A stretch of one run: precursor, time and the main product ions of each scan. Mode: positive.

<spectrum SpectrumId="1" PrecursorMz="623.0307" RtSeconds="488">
<productMz>184.0713 221.0073 226.9516 283.0283 285.9503 289.9442 290.9284 291.9353 329.9594 331.9509 351.9662 393.9105 393.9634 395.9735 413.9847 415.9751 449.3378 455.9825 475.9809 477.9832 478.9982 539.8867 540.0049 540.9810 541.0243 557.9621 558.0058 623.0326</productMz>
<y>1183 1399 584 699 587 782 695 641 856 997 699 587 2751 625 1391 1121 2776 2602 1481 3144 674 662 10000 670 1183 1701 2279 9766</y>
</spectrum>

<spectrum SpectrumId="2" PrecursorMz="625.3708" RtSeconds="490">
<productMz>116.9902 184.0738 209.1135 220.9984 309.9605 310.9436 331.9486 371.9674 373.9743 395.9750 413.9736 415.9673 449.3034 449.3371 450.3451 455.9833 475.9848 477.9854 492.2653 540.0018 541.0125 542.0043 558.0187 621.8765 622.0261 623.0359 623.4904 625.3684</productMz>
<y>476 491 499 1860 332 426 436 342 324 324 404 541 586 1140 332 399 329 327 392 2128 564 357 673 417 10000 2808 327 5122</y>
</spectrum>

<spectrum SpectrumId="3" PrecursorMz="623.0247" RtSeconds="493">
<productMz>125.9896 182.9722 184.0608 247.9278 248.9777 250.9789 267.9377 287.9388 289.9530 309.9534 329.9592 331.9464 351.9515 353.9595 373.9405 393.9686 395.9557 413.9732 415.9721 455.9758 457.9728 475.9934 477.9859 478.9737 540.0007 541.0032 558.0151 623.0289</productMz>
<y>474 494 688 657 708 522 660 569 550 514 605 1325 992 557 479 2737 518 996 1723 2597 755 2112 2645 657 10000 1036 2771 8535</y>
</spectrum>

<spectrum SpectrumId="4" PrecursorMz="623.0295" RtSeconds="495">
<productMz>184.0531 184.0743 220.9783 245.9344 269.9380 289.9475 331.9475 351.9521 373.9608 380.3201 393.9177 393.9705 395.9664 411.9785 413.9771 415.9702 449.3405 455.9900 457.9759 475.9928 477.9896 478.9722 494.2894 540.0080 540.9579 540.9992 558.0029 623.0289</productMz>
<y>633 825 600 693 776 979 1855 754 831 710 611 3291 798 622 1584 2543 908 2266 1546 4220 4142 1354 1393 8782 1073 1095 1777 10000</y>
</spectrum>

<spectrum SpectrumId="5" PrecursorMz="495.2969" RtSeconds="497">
<productMz>104.1040 124.9945 158.9669 184.0708 184.8939 185.0768 226.9508 271.1400 271.2409 492.2619 492.3584 493.2657 495.2925</productMz>
<y>473 793 461 5596 653 625 535 377 383 3027 377 940 10000</y>
</spectrum>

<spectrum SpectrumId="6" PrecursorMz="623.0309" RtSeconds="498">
<productMz>184.8833 200.9421 248.9954 269.9348 289.9286 289.9460 290.9203 309.9483 311.9490 331.9463 333.9549 353.9556 391.9715 393.9700 413.9605 415.9590 455.9883 457.9885 475.9967 477.9873 478.9896 494.2748 539.8674 540.0101 541.0146 558.0143 620.5599 623.0271</productMz>
<y>710 641 620 604 662 973 1341 768 962 1477 641 615 620 1567 1477 1483 2245 631 2040 3522 1104 815 594 10000 815 2801 557 7839</y>
</spectrum>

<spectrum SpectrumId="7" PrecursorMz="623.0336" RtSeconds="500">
<productMz>125.9867 245.9372 268.9788 269.9355 274.9310 289.9402 290.9260 291.9402 331.9055 331.9446 340.3615 351.9605 353.9599 393.9662 395.9726 413.9668 415.9666 449.3461 455.9837 457.9939 475.9944 477.9934 539.9122 540.0081 540.9825 541.0162 558.0161 623.0311</productMz>
<y>680 768 762 826 1379 750 1163 907 861 1122 837 861 1372 4721 1024 1576 1850 919 1797 1622 3041 3670 1268 10000 1087 1233 3152 9785</y>
</spectrum>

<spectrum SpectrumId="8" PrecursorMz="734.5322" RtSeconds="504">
<productMz>184.0706 185.0723 454.2885 455.2954 734.5345</productMz>
<y>10000 759 3926 1155 3662</y>
</spectrum>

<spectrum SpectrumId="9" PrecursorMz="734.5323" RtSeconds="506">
<productMz>184.0713 185.0739 454.2894 455.2960 734.5344</productMz>
<y>10000 873 4478 1257 3596</y>
</spectrum>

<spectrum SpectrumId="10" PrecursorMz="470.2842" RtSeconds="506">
<productMz>114.0678 162.0360 186.8799 200.9299 200.9458 394.2480 413.2833 470.2881</productMz>
<y>228 246 323 366 390 261 280 10000</y>
</spectrum>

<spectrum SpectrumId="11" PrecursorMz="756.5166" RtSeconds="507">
<productMz>146.9799 184.0718 185.0728 200.9562 452.2670 476.2718 477.2730 492.2719 494.2764 549.4987 570.5256 571.5356 572.5375 694.4845 694.5180 695.4386 754.5751 756.5135</productMz>
<y>1565 10000 302 337 312 1688 637 356 399 302 911 671 317 488 406 312 349 1813</y>
</spectrum>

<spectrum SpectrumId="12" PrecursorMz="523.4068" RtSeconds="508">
<productMz>104.1071 134.9990 148.0036 165.0485 184.0208 184.0717 185.0738 240.2528 486.1868 505.4064 521.4050 523.4031</productMz>
<y>1327 864 1689 451 457 10000 616 464 444 432 540 2598</y>
</spectrum>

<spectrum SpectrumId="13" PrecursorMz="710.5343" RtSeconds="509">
<productMz>145.0997 146.9809 147.1180 158.0778 159.1104 161.1283 177.1317 184.0699 199.1460 200.9502 201.1616 213.1624 215.1819 319.2374 320.2429 337.2476 338.2562 339.2600 355.2078 355.2642 356.2246 356.2713 412.2829 413.2964 414.2975 430.2884 431.3022 528.4719</productMz>
<y>1000 1486 1830 1117 1135 959 994 2368 1257 1362 1024 1444 1053 1888 1169 10000 1819 1965 889 5107 1053 1555 1614 959 3701 6460 1672 1492</y>
</spectrum>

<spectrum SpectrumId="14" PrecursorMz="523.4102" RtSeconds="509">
<productMz>104.1045 147.9998 174.1237 184.0690 184.8875 185.0688 200.9548 250.9146 254.9996 341.3061 456.9963 463.2635 486.2642 505.4130 506.3638 521.3469 521.4230 523.4097</productMz>
<y>930 3977 589 10000 1620 837 529 468 468 649 455 455 475 502 903 549 455 3313</y>
</spectrum>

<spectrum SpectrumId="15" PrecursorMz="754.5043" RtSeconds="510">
<productMz>135.0029 146.9796 176.0650 184.0703 226.9523 270.9735 276.9300 286.9663 304.9945 329.2316 474.2596 475.2718 476.2773 477.2780 493.2671 550.5750 570.5180 571.4903 571.5259 572.5416 573.5413 694.5161 695.4697 696.4638 696.5501 751.4991 751.5673 754.5065</productMz>
<y>572 3772 633 10000 2069 864 511 1212 497 687 2491 721 1130 695 524 592 3391 1130 967 926 762 2103 1137 531 626 695 517 3845</y>
</spectrum>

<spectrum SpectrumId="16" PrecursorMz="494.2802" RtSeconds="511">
<productMz>104.1040 124.9928 184.0752 184.8830 244.8379 321.3362 455.3423 492.1806 492.2689 494.2811</productMz>
<y>594 403 955 765 499 487 481 997 6040 10000</y>
</spectrum>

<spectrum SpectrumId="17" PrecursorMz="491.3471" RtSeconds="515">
<productMz>104.1093 158.9595 216.9202 216.9805 226.8842 226.9448 227.9510 233.1466 241.0064 242.8527 363.2038 448.2363 451.3502 488.2511</productMz>
<y>6943 10000 8887 4722 4653 5557 5488 4722 4653 5415 5210 5278 5972 5488</y>
</spectrum>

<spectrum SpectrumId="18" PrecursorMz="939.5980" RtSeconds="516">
<productMz>155.0567 184.0636 200.9510 226.9533 270.9692 326.8926 462.8738 488.2887 492.2715 493.2161 493.2911 494.2955 498.3462 532.9070 560.2653 600.9183 630.2443 639.4161 654.3896 661.3995 661.4337 662.4254 668.9061 755.4382 937.4200 937.5187 937.5820 939.5981</productMz>
<y>50 62 109 151 57 80 67 55 126 54 88 70 54 58 51 88 59 52 54 113 89 79 55 56 52 164 340 10000</y>
</spectrum>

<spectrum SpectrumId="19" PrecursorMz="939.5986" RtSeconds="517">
<productMz>135.0009 158.9616 184.0704 200.9336 219.1723 226.9527 336.9301 394.8903 416.1769 456.9669 465.2318 470.2729 471.2356 492.2702 493.2770 494.2696 494.3128 583.3206 600.4974 661.3523 661.4194 662.3841 677.2955 758.5021 805.5355 937.5731 937.7376 939.5969</productMz>
<y>69 73 160 104 63 190 83 86 94 64 113 60 66 283 153 111 67 62 61 58 115 66 71 69 72 307 60 10000</y>
</spectrum>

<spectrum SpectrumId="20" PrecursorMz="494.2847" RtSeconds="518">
<productMz>104.1017 158.9585 184.0743 184.8877 237.1094 381.7934 492.1684 492.2700 494.2835</productMz>
<y>524 395 2089 699 323 395 417 6914 10000</y>
</spectrum>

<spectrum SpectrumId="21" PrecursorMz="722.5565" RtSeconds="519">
<productMz>107.9668 135.0037 138.0278 184.0711 185.0753 186.0733 200.9525 226.9548 244.9754 310.9231 336.9155 380.9348 492.2559 494.2933 543.5029 653.3954 654.4083 685.4267 722.5519</productMz>
<y>311 830 354 10000 787 350 629 586 1451 374 409 311 417 468 311 1322 417 421 6416</y>
</spectrum>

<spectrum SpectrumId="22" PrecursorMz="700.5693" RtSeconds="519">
<productMz>105.0711 146.9779 158.9649 184.0507 184.0724 200.9535 226.9537 252.2391 252.2738 264.2634 265.2680 282.2210 282.2719 283.2637 292.8931 294.9373 362.8500 362.9328 492.2634 494.1819 494.2802 495.2953 496.2830 502.4948 520.4937 521.4974 682.5630</productMz>
<y>346 350 1206 923 3403 468 2722 660 751 10000 1249 389 1383 397 338 350 334 585 578 307 2134 1069 338 440 511 715 424</y>
</spectrum>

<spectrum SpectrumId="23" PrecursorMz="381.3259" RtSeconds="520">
<productMz>120.0818 125.0304 150.1148 158.0627 158.0800 159.0656 159.0895 171.0902 172.0889 173.0973 176.0319 184.0738 185.1048 185.8923 186.1224 201.1232 206.8929 213.1354 227.1572 256.1973 297.0024 339.2644 381.3254</productMz>
<y>104 104 118 183 352 158 414 1082 228 134 99 235 261 107 106 140 94 173 171 118 120 106 10000</y>
</spectrum>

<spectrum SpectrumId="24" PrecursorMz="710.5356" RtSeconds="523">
<productMz>98.0227 135.0004 158.0818 161.1032 184.0460 184.0723 200.9489 226.9595 231.1850 232.9019 270.9657 302.0060 310.9218 321.2542 336.9291 339.2726 369.1853 414.3010 452.2799 454.1786 454.2956 455.2954 456.2946 492.2561 652.4504 653.3932 708.5123 710.5298</productMz>
<y>315 359 337 450 333 911 1292 552 329 348 373 318 486 432 359 859 333 670 848 501 10000 2708 337 424 549 413 1226 6792</y>
</spectrum>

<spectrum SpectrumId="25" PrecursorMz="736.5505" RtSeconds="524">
<productMz>135.0026 140.0693 158.9708 184.0298 184.0730 185.0728 200.9514 226.9452 260.9281 270.9784 336.9353 362.8742 369.3006 370.2573 448.9273 454.1861 454.2896 455.2966 465.2346 476.2852 477.2778 492.2630 495.2959 503.3770 720.4805 733.5299 734.5173 736.5497</productMz>
<y>715 355 558 390 10000 1434 1359 2610 436 537 476 365 426 385 370 684 8647 3264 451 1343 724 740 492 380 375 654 806 7803</y>
</spectrum>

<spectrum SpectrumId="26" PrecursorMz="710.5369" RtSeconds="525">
<productMz>146.9806 159.1159 163.1154 174.9557 177.1254 184.0739 200.9520 201.1620 218.9212 264.1553 339.1738 339.2393 339.2690 377.2443 414.2970 430.2994 452.1827 452.2762 453.2659 454.2943 455.2881 494.2939 528.4875 544.2761 653.3868 708.3868 708.5192 710.5341</productMz>
<y>467 540 518 467 478 444 1788 534 782 568 754 551 737 557 906 540 647 7080 2008 3252 1013 461 630 681 444 714 10000 2637</y>
</spectrum>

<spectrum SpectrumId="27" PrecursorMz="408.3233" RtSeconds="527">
<productMz>130.0567 135.0011 144.0802 156.0771 161.1293 168.0770 171.0894 175.1432 182.0887 183.0733 184.0715 196.0509 196.0751 197.0795 198.0901 203.9746 270.9479 346.2587 380.3358 381.3361 406.2822 408.3225</productMz>
<y>474 1086 469 391 400 714 423 483 465 497 469 520 750 879 755 308 428 378 612 423 308 10000</y>
</spectrum>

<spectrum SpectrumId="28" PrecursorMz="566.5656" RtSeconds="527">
<productMz>158.9616 161.1212 226.9509 227.9475 240.2649 269.1757 282.2819 284.2986 291.9204 296.8841 311.2912 495.2276 495.2860 497.2906 564.5574 566.5619</productMz>
<y>1243 310 5708 327 439 305 361 762 400 331 637 430 568 331 1355 10000</y>
</spectrum>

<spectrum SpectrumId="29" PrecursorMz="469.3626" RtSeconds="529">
<productMz>135.0016 188.1280 200.9482 311.2488 394.2272 394.2697 395.2094 395.2418 410.3123 413.2604 414.2673 466.5348 467.2808 467.3114 469.3581</productMz>
<y>2363 1716 3235 1666 1990 1841 1940 3955 1791 3010 1741 1940 1666 1841 10000</y>
</spectrum>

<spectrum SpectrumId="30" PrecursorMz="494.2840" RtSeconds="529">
<productMz>162.0495 184.0722 184.8887 429.3301 492.1363 492.2636 494.2872</productMz>
<y>481 1603 726 618 415 5718 10000</y>
</spectrum>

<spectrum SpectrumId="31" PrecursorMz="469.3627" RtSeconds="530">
<productMz>140.0724 200.9275 200.9469 263.8107 285.8012 395.2605 405.6965 429.3345 452.2672</productMz>
<y>2290 2258 10000 2420 2161 2290 2387 4095 3193</y>
</spectrum>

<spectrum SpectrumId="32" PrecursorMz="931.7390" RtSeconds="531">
<productMz>135.0016 184.8884 200.9566 205.1979 216.9145 218.9221 226.9462 313.2632 326.0667 378.9246 410.1495 456.8213 466.9682 469.3591 485.2745 485.3562 486.3591 487.3738 492.2706 493.2904 494.2682 495.2958 528.8596 593.7781 598.7992 620.2339 628.2363 630.2447</productMz>
<y>684 464 810 439 515 552 2241 490 527 703 458 596 458 1375 1500 10000 4055 646 967 458 653 552 502 452 483 559 1099 923</y>
</spectrum>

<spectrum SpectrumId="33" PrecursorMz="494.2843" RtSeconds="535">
<productMz>184.0769 184.8687 184.8932 195.2192 224.2379 236.2380 237.2117 237.2333 242.8488 252.2545 254.2467 264.2621 269.8103 278.1492 282.2769 317.1397 330.1381 429.3337 491.4122 492.2625 494.2852</productMz>
<y>917 257 914 250 304 3293 270 380 287 287 465 605 253 301 304 239 229 304 243 4861 10000</y>
</spectrum>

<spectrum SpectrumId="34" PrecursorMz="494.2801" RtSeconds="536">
<productMz>109.0786 156.1676 162.0545 183.1817 184.0737 184.8824 185.8761 224.2330 236.2361 237.2310 252.2677 254.2368 255.2538 264.2591 265.2494 269.0726 282.2800 292.1513 429.3395 448.3065 492.1944 492.2693 492.4124 494.2838</productMz>
<y>298 373 260 305 743 437 354 668 5957 837 309 939 253 1274 317 305 373 256 271 279 332 7969 256 10000</y>
</spectrum>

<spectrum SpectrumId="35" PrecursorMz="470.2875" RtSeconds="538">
<productMz>132.9937 138.0596 200.9477 394.2699 395.2575 396.2449 397.2620 413.2729 454.2524 454.3009 470.2859</productMz>
<y>201 204 991 290 296 255 204 353 239 236 10000</y>
</spectrum>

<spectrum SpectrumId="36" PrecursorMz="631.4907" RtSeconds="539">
<productMz>122.9273 158.9410 158.9677 226.9540 294.8637 301.2045 313.2525 313.2769 314.2471 319.1991 319.2280 335.2525 362.8466 375.2437 386.8391 492.2073 492.2700 493.1660 493.2122 493.2643 494.2091 494.2863 495.2862 496.3049 497.2110 629.4523 631.4918</productMz>
<y>362 643 1871 4353 489 409 420 633 468 946 606 659 617 1127 362 750 2961 574 409 1680 702 7231 2822 744 457 468 10000</y>
</spectrum>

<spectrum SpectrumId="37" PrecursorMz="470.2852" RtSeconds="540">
<productMz>184.8817 195.1409 200.9521 395.1564 395.2482 414.2634 426.3025 470.2859</productMz>
<y>337 230 994 295 311 414 223 10000</y>
</spectrum>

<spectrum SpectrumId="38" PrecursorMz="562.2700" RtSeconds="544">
<productMz>135.0045 158.9644 168.8887 194.1958 200.8535 226.9496 230.0786 236.2347 252.2471 252.2679 264.2042 264.2661 265.2595 282.2443 282.2762 492.1774 492.2652 493.2759 494.1946 494.2823 495.1792 495.2811 559.4580 559.4961 559.5596</productMz>
<y>902 529 552 420 414 684 494 402 420 989 575 2896 489 408 828 632 6895 3091 546 10000 586 1816 1058 764 465</y>
</spectrum>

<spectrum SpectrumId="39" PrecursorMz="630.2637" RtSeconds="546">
<productMz>158.9633 200.9458 218.9210 226.8610 226.9515 291.0262 295.9325 317.2069 325.2211 350.2548 492.1575 492.2719 493.2675 494.2023 494.2820 495.2887 496.2965 559.4960 627.4413 627.5284 628.6045 630.2604</productMz>
<y>809 823 534 534 979 579 549 1765 734 698 564 8975 3738 1981 10000 2493 519 601 690 542 519 497</y>
</spectrum>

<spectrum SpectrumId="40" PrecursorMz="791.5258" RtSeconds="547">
<productMz>134.9948 158.9632 184.0681 200.9525 216.9196 226.9509 244.9810 270.9710 359.2596 380.9519 420.8764 492.2652 494.2914 542.4809 543.4976 614.5088 615.4502 615.4971 616.4049 616.5040 617.4439 617.4859 666.4233 666.4911 667.4536 725.5415 788.4872 791.5346</productMz>
<y>900 1605 2815 1329 1444 3088 1619 1095 819 752 651 1262 1129 1343 705 665 5190 10000 812 3862 732 671 846 1450 551 1552 551 2499</y>
</spectrum>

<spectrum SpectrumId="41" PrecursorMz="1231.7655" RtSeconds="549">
<productMz>226.9481 270.9796 760.5339 896.4892 994.6264 1117.6274 1118.6252 1119.6431 1120.6578 1156.6821 1157.3160 1157.5519 1157.7025 1158.4316 1158.5536 1158.6871 1159.6985 1160.6775 1174.6963 1175.6923 1176.7219 1177.7322 1198.7748 1199.7083 1199.7734 1200.7704 1214.7943 1231.7656</productMz>
<y>1427 634 542 801 568 1321 2334 3430 1250 1317 528 1044 10000 551 630 6396 3889 916 740 1515 1740 573 929 978 1532 907 833 7109</y>
</spectrum>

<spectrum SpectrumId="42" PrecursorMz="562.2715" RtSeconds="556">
<productMz>226.9433 235.1275 236.1350 240.2738 492.1421 492.2740 493.2206 493.2739 494.0780 494.1846 494.2826 495.1346 495.2903 496.2912</productMz>
<y>800 600 1016 531 1115 8159 792 3230 677 1431 10000 569 4854 669</y>
</spectrum>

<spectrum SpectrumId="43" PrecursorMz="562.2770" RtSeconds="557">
<productMz>135.0021 226.9507 235.1301 492.1127 492.1770 492.2683 493.1596 493.2701 494.1119 494.2831 495.1593 495.2914 496.2968 519.3330 559.3946 559.4708 560.1452 560.5050</productMz>
<y>900 581 632 581 850 7222 379 2771 369 10000 364 3186 789 374 531 581 561 425</y>
</spectrum>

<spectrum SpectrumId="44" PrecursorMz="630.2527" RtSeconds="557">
<productMz>158.9620 176.0458 200.9624 222.8740 226.9478 270.9654 317.1730 317.9978 319.1791 429.3004 468.3106 492.2712 493.2036 493.2744 494.2812 495.2618 495.2873 496.2911 559.4895 595.3849 596.5201 598.5676 628.2223</productMz>
<y>730 449 743 455 858 489 911 449 723 502 462 7334 637 3093 10000 1855 2317 489 569 529 489 1735 469</y>
</spectrum>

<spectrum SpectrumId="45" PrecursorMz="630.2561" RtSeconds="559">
<productMz>135.0002 158.9632 226.9472 255.0731 313.2486 314.2794 317.1488 318.1714 325.2092 355.0500 378.3526 492.1598 492.2670 493.2073 493.2715 494.1919 494.2275 494.2831 495.2876 560.4976 561.4963 598.5543 599.5685 627.4662 628.2134 628.4991 628.5734 630.2566</productMz>
<y>692 1181 2678 530 638 550 550 665 537 799 597 1134 7559 939 2335 1228 2947 10000 3604 2778 678 1335 919 537 597 759 550 1027</y>
</spectrum>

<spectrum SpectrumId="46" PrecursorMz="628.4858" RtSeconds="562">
<productMz>492.2668 493.2707 494.2312 494.2820 495.2848 560.3820 560.4996 561.5009 562.5059 598.5636</productMz>
<y>901 316 362 1226 359 467 10000 3962 676 380</y>
</spectrum>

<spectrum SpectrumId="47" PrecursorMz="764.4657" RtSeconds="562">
<productMz>158.9619 184.0646 185.0758 216.9264 226.9502 492.2727 493.2814 494.2794 495.2953 560.5016 561.4446 561.4897 562.5103</productMz>
<y>10000 387 344 521 5518 875 678 1663 374 3799 521 978 588</y>
</spectrum>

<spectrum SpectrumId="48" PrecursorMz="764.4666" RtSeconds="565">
<productMz>158.9622 159.9623 198.1210 200.9528 216.9107 226.9470 227.9515 362.9237 381.2967 436.8656 492.2623 493.2774 494.2864 495.2744 560.4159 560.4988 561.4899 562.2244 562.2795 562.5074 584.5565 591.5072 628.2205 761.5587 761.6387</productMz>
<y>10000 655 316 998 765 8784 961 375 531 307 3508 966 3809 737 549 3818 1296 380 339 481 385 513 609 673 307</y>
</spectrum>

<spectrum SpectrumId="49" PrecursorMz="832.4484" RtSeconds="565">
<productMz>158.9620 200.9486 216.9230 226.8871 226.9501 294.9396 492.2693 494.2891 560.4966 561.4681 561.5016 829.6662</productMz>
<y>3430 478 359 326 10000 516 529 1526 1442 330 569 417</y>
</spectrum>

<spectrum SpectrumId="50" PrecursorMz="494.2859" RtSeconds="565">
<productMz>492.1105 492.1936 492.2701 494.2827</productMz>
<y>247 597 7246 10000</y>
</spectrum>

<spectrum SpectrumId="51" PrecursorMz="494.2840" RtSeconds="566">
<productMz>114.9615 150.9763 158.9510 162.0539 190.8736 191.0631 209.9093 226.9462 336.8123 426.2624 476.2779 492.1653 492.2730 494.2839</productMz>
<y>231 231 210 204 213 216 204 323 219 222 326 283 6040 10000</y>
</spectrum>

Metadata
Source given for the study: animalia
Acquired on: maXis
Preparation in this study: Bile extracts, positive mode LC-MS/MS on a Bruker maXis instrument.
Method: positive mode LC-MS/MS, maXis
Material: bile
Title: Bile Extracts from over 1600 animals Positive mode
